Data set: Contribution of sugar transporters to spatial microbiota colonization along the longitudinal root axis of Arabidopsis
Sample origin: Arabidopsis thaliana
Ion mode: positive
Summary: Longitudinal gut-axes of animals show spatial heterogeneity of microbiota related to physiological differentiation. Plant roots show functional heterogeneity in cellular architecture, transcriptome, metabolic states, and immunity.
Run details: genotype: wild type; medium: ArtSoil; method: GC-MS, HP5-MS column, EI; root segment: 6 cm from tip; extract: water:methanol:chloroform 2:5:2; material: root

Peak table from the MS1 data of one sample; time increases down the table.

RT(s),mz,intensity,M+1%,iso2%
669,82.068,5.1e3,-,-
669,94.069,3.4e3,-,-
669,97.092,2.8e3,-,-
669,110.101,2.4e3,-,-
669,61.013,1.4e4,-,-
669,130.064,5.8e3,-,-
669,117.042,2.3e3,-,-
670,186.065,1.1e4,15,5
670,276.118,1.1e4,23,10
670,248.122,4.5e3,-,-
670,129.071,3.3e3,-,-
670,139.090,3.2e3,-,-
670,173.093,4.0e3,-,-
672,232.126,4.1e3,-,-
672,142.073,9.7e3,-,-
672,143.059,8.9e3,-,-
672,130.060,7.1e3,-,-
672,132.044,2.8e3,-,-
672,114.075,2.5e3,-,-
672,216.095,1.9e4,21,12
672,100.061,1.4e4,-,-
672,246.142,1.2e4,-,-
672,172.103,8.7e3,-,-
672,133.051,7.4e3,-,-
672,214.111,4.1e3,-,-
672,146.087,3.6e3,-,-
672,221.094,3.1e3,22,-
672,117.055,3.0e3,-,-
672,68.053,2.9e3,-,-
672,144.067,2.8e3,-,-
672,102.074,2.5e3,-,-
672,247.142,3.3e3,-,-
673,71.087,2.8e3,-,-
674,299.082,4.2e3,23,14
675,131.091,3.0e3,-,-
675,174.107,2.9e3,-,-
675,194.047,2.8e3,-,-
675,99.083,2.3e3,-,-
676,97.104,1.3e4,8,-
676,155.112,1.2e4,-,-
676,173.105,1.2e4,-,-
676,117.041,9.9e3,-,-
676,157.076,8.2e3,-,-
676,83.053,6.2e3,-,-
676,143.058,5.2e3,-,-
676,109.105,5.1e3,11,-
676,213.138,5.1e3,17,-
676,69.072,4.5e3,-,-
676,229.170,4.4e3,-,-
676,111.120,4.0e3,16,-
676,139.117,3.9e3,-,-
676,231.150,3.8e3,-,-
676,83.085,3.0e3,-,-
676,115.115,2.8e3,14,-
676,159.089,4.6e3,-,-
676,139.115,4.1e3,-,-
676,127.116,3.9e3,-,-
677,171.083,6.9e3,22,-
677,100.025,3.6e3,-,-
677,156.090,3.3e3,-,-
678,186.085,2.5e3,-,-
678,146.067,3.5e3,-,-
679,217.115,2.4e3,-,-
680,278.216,9.2e3,25,8
680,221.093,4.6e3,-,-
681,120.086,4.0e3,-,-
681,117.041,3.2e3,-,-
682,112.079,2.4e3,-,-
683,239.064,7.2e3,22,9
683,342.163,3.6e3,33,-
684,447.125,2.7e3,33,27
685,66.023,4.5e3,-,-
685,292.145,3.7e3,20,-
686,126.021,3.0e3,-,-
688,78.026,8.6e3,-,-
688,220.109,4.1e3,-,-
688,218.111,3.8e3,-,-
690,207.040,1.9e4,-,-
690,295.114,1.5e4,29,17
690,341.031,1.2e4,37,24
690,267.010,5.9e3,26,17
690,324.999,5.8e3,-,-
690,281.063,4.9e3,-,-
690,208.040,4.1e3,-,-
690,209.036,3.0e3,-,-
690,355.083,9.7e3,33,26
690,133.045,2.7e3,-,-
690,219.131,3.0e3,-,-
694,217.082,1.1e4,-,-
694,292.145,6.4e3,28,17
694,220.101,3.0e3,-,-
694,117.041,2.4e3,-,-
698,447.125,2.7e3,45,29
698,129.080,2.7e3,-,-
698,89.044,2.4e3,-,-
698,309.181,1.2e4,30,-
698,156.053,3.9e3,-,-
698,288.119,3.0e3,24,10
698,198.065,6.8e3,15,-
698,170.069,2.4e3,-,-
698,304.115,2.4e3,33,-
700,383.193,3.3e3,29,-
700,130.072,6.8e3,-,-
700,114.077,5.9e3,-,-
700,104.065,5.9e3,-,-
700,134.048,4.2e3,-,-
700,117.064,3.5e3,-,-
700,158.069,3.4e3,-,-
700,159.077,3.3e3,-,-
700,144.086,3.3e3,-,-
700,65.040,3.0e3,-,-
700,118.068,2.8e3,-,-
700,115.075,2.4e3,-,-
700,84.047,1.7e4,10,7
700,91.057,1.6e4,11,-
700,105.073,1.4e4,12,-
700,250.134,1.4e4,19,6
700,132.085,1.2e4,-,-
700,103.058,7.2e3,-,-
700,159.075,4.0e3,-,-
700,299.082,2.9e3,33,18
700,116.062,2.9e3,-,-
701,146.102,9.3e3,-,-
701,83.087,2.4e3,-,-
702,184.047,2.3e3,-,-
705,117.044,3.8e3,-,-
706,116.054,2.5e3,-,-
708,131.075,5.1e3,-,-
708,128.057,3.2e3,-,-
708,143.068,2.9e3,-,-
708,129.047,2.5e3,-,-
708,159.100,1.9e4,17,7
708,116.058,9.8e3,-,-
708,234.118,3.9e3,23,-
708,100.060,3.1e3,-,-
708,244.093,2.8e3,-,-
709,130.037,7.5e3,-,-
709,306.161,6.6e3,-,-
709,117.061,4.3e3,-,-
709,205.114,3.5e3,-,-
709,307.161,2.3e3,-,-
709,191.100,2.5e3,-,-
710,217.116,1.4e4,-,-
710,218.120,5.0e3,-,-
710,299.084,2.3e3,-,-
711,155.095,4.3e3,-,-
711,126.021,2.6e3,-,-
711,116.066,3.7e3,-,-
711,117.074,3.3e3,-,-
712,101.046,2.8e3,-,-
712,211.009,9.0e3,18,-
712,217.115,1.1e4,20,10
712,283.070,2.7e3,-,-
712,241.092,3.1e3,24,26
714,116.058,3.6e3,-,-
714,130.072,3.1e3,-,-
714,230.111,2.4e3,-,-
714,157.095,9.3e3,-,-
714,133.036,2.6e3,-,-
715,342.163,1.9e4,30,14
715,239.064,1.5e4,25,-
717,244.128,3.2e3,-,-
718,217.116,1.3e4,-,-
718,207.041,3.3e3,-,-
723,127.029,4.3e3,-,-
723,130.079,6.4e3,-,-
723,114.077,4.0e3,-,-
723,117.037,3.1e3,-,-
723,274.138,3.1e3,-,-
723,101.067,2.5e3,-,-
723,363.185,1.8e4,32,14
723,218.116,1.7e4,-,-
723,129.090,1.4e4,-,-
723,100.061,1.4e4,-,-
723,174.100,1.3e4,16,8
723,158.073,1.3e4,-,-
723,140.058,1.3e4,14,-
723,204.106,1.2e4,25,8
723,133.037,9.0e3,-,-
723,221.093,6.4e3,25,-
723,132.038,5.4e3,-,-
723,214.081,5.3e3,-,-
723,245.133,5.0e3,-,-
723,72.041,5.0e3,-,-
723,320.166,4.9e3,-,-
723,274.140,4.2e3,-,-
723,202.115,4.1e3,-,-
723,150.057,4.0e3,-,-
723,186.066,3.3e3,-,-
723,117.040,3.2e3,-,-
723,112.063,2.8e3,-,-
723,276.123,2.7e3,26,-
723,259.111,2.5e3,-,-
723,189.085,2.3e3,-,-
723,115.081,2.3e3,-,-
723,219.116,4.6e3,-,-
723,113.069,2.9e3,-,-
724,217.116,1.7e4,-,-
725,126.028,2.8e3,-,-
726,267.096,1.3e4,25,-
